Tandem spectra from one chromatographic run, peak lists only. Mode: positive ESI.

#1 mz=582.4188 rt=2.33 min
184.071:22 506.359:7 524.369:100 547.428:5 565.447:4 582.424:20

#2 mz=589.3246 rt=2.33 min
59.062:16 311.254:8 531.262:1 571.431:1 587.558:1 589.325:100

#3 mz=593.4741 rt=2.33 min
131.087:1 161.131:1 177.171:1 277.216:1 278.217:1 279.230:3 280.237:1 297.245:1 312.220:1 319.192:1 339.246:1 389.339:1 390.343:1 393.314:1 403.349:2 418.357:1 446.332:1 447.353:1 461.357:1 462.371:2 473.336:1 475.366:1 475.386:1 521.426:1 522.465:1 533.279:2 533.349:2 539.426:2 540.443:1 552.443:1 557.447:4 557.469:3 558.455:12 575.462:14 576.463:9 593.470:100

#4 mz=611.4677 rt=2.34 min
184.072:5 277.215:8 279.232:16 280.235:18 295.190:11 295.220:8 313.234:5 355.211:5 391.362:6 392.360:7 404.363:12 448.344:4 476.372:6 524.372:22 540.426:4 551.433:18 558.457:32 576.467:100 593.468:6 594.477:86

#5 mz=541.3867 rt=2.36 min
89.060:16 133.086:32 134.089:11 177.113:15 178.115:5 221.137:4 239.147:6 327.200:100 328.205:91 488.416:4 505.423:10 506.424:12 523.433:11 524.424:48 541.384:71

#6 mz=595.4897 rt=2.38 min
279.231:8 317.114:9 375.357:5 391.354:13 405.369:11 435.346:16 541.459:5 559.469:44 560.472:23 577.478:100 578.483:11 595.487:92

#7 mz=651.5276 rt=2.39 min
59.063:7 184.072:15 185.075:3 547.349:1 591.339:1 591.406:1 591.462:1 593.463:1 633.500:1 649.371:2 649.467:2 651.523:100

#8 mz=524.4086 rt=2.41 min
86.098:6 104.108:31 125.000:10 166.062:4 184.073:98 258.110:7 341.304:15 447.285:7 506.360:100 522.702:11

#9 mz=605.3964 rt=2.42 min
301.140:16 321.210:2 323.207:1 327.227:28 339.244:1 488.281:2 547.356:6 605.396:100

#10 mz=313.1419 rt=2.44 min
59.062:5 65.041:4 91.055:72 149.022:100 205.086:31 220.124:5 235.152:5 296.248:5 313.141:58

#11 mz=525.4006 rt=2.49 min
86.098:4 104.108:27 105.111:8 124.999:6 184.073:100 185.076:35 342.308:9 507.363:82 523.701:9

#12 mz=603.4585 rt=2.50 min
321.209:86 603.461:100

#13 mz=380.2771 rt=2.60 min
60.083:5 102.128:100 149.023:12 205.082:6 251.051:10 279.096:7 279.163:9 321.210:52 322.212:12 363.307:16 380.280:26

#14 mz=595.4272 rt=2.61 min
185.114:2 279.234:6 316.199:4 317.125:2 375.355:3 391.351:6 405.374:8 421.369:3 435.337:4 435.353:4 463.376:3 541.439:2 559.472:26 560.472:24 577.479:58 578.483:14 595.425:100

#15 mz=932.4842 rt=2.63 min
581.240:8 637.303:100 654.329:54 932.478:14

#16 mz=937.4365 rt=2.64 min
301.140:36 659.285:94 937.437:100

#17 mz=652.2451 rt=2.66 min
184.069:7 635.289:100 635.349:5 637.299:5

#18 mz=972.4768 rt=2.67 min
581.239:13 637.301:100 638.305:7 654.328:39 972.475:35

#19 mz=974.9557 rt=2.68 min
581.237:10 637.301:100 638.301:10 639.307:5 654.328:26 659.282:65 966.443:5 974.954:98

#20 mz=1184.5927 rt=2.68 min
397.199:5 531.272:100 548.299:13 637.296:10 1184.594:67

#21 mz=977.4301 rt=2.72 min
659.283:67 660.296:3 977.427:100

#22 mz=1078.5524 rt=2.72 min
397.201:5 531.271:100 548.298:10 1078.568:59

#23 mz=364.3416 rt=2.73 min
89.060:19 133.086:7 151.096:100 347.311:53 364.339:50

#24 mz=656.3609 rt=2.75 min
527.182:5 582.242:8 583.244:29 638.307:5 639.309:100

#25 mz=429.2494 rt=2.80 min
295.194:59 309.208:32 313.209:3 369.230:19 429.251:100

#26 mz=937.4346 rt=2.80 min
301.140:26 553.246:3 659.287:66 937.436:100

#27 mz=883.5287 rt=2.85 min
553.251:100 847.338:5

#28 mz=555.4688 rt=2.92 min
59.065:11 207.031:9 208.031:9 223.062:16 224.065:16 267.001:13 268.001:11 281.049:12 282.054:16 342.024:5 355.071:30 356.070:55 371.100:35 372.102:100 421.193:6 446.112:5 504.116:6 520.156:6 538.135:14 538.424:5 538.450:9 555.465:86

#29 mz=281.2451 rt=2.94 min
149.022:58 150.026:82 151.028:100 205.083:4 206.087:7 207.090:17 263.236:5 281.243:14

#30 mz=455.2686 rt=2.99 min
59.065:5 321.207:100 335.218:13 392.362:7 395.246:28 414.264:15 420.358:5 455.267:68

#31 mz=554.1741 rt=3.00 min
207.031:7 223.063:27 266.999:15 281.050:20 297.079:4 355.069:64 371.100:100 519.138:5 537.150:11 554.173:30

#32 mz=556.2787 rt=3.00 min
159.080:8 209.031:6 223.067:16 224.063:5 225.061:13 266.998:8 268.001:4 268.994:11 281.052:11 282.056:5 283.049:13 299.079:5 355.070:23 356.071:15 357.067:54 371.100:36 372.099:16 373.099:100 447.113:5 483.188:7 521.132:10 539.148:14 539.258:68

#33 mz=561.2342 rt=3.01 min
59.060:1 145.100:2 337.225:2 501.312:5 502.268:7 525.353:3 525.477:2 543.452:7 543.477:12 559.605:1 561.237:100

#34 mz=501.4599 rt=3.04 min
59.062:25 88.112:8 111.095:3 301.139:6 321.216:3 375.973:18 466.388:8 499.806:8 501.456:100

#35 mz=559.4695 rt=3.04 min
59.063:1 224.056:1 225.061:1 282.256:1 317.257:1 357.082:1 358.070:1 360.045:1 374.110:1 375.327:2 383.297:3 397.321:1 403.350:1 417.353:1 421.333:1 435.355:1 461.353:2 475.365:1 513.458:1 523.441:3 523.457:1 541.465:6 542.445:1 557.664:1 559.468:100

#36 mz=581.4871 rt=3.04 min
59.062:9 217.152:1 301.139:14 302.143:25 303.146:13 314.286:2 519.115:2 521.229:3 545.460:2 545.477:9 545.519:2 546.466:2 546.515:3 563.482:8 581.490:100

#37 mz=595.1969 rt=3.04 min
59.063:23 279.218:12 279.234:4 280.235:10 301.132:5 317.117:29 317.140:7 319.198:6 391.370:7 392.354:12 403.331:4 403.355:5 405.371:5 418.387:4 435.358:4 448.350:8 524.452:11 535.208:5 541.445:17 542.466:37 559.463:48 559.499:6 559.533:5 560.476:98 577.396:6 577.482:55 578.490:65 595.197:100

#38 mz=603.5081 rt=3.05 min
59.063:3 183.042:1 229.007:1 305.271:1 323.276:14 325.167:1 379.102:1 435.171:11 487.376:1 543.335:1 543.363:2 543.379:1 545.269:4 559.249:1 565.389:1 585.516:2 603.504:100

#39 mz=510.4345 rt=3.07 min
89.061:5 104.107:2 133.087:5 177.111:3 184.071:7 283.175:6 299.286:3 475.414:3 492.346:3 493.408:46 510.430:100

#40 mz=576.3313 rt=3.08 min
119.085:27 133.064:7 205.088:5 263.124:8 280.160:4 397.197:9 411.176:7 531.271:100 558.459:23 576.329:86

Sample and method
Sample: method: positive mode QTOF; run type: pooled QC
Project: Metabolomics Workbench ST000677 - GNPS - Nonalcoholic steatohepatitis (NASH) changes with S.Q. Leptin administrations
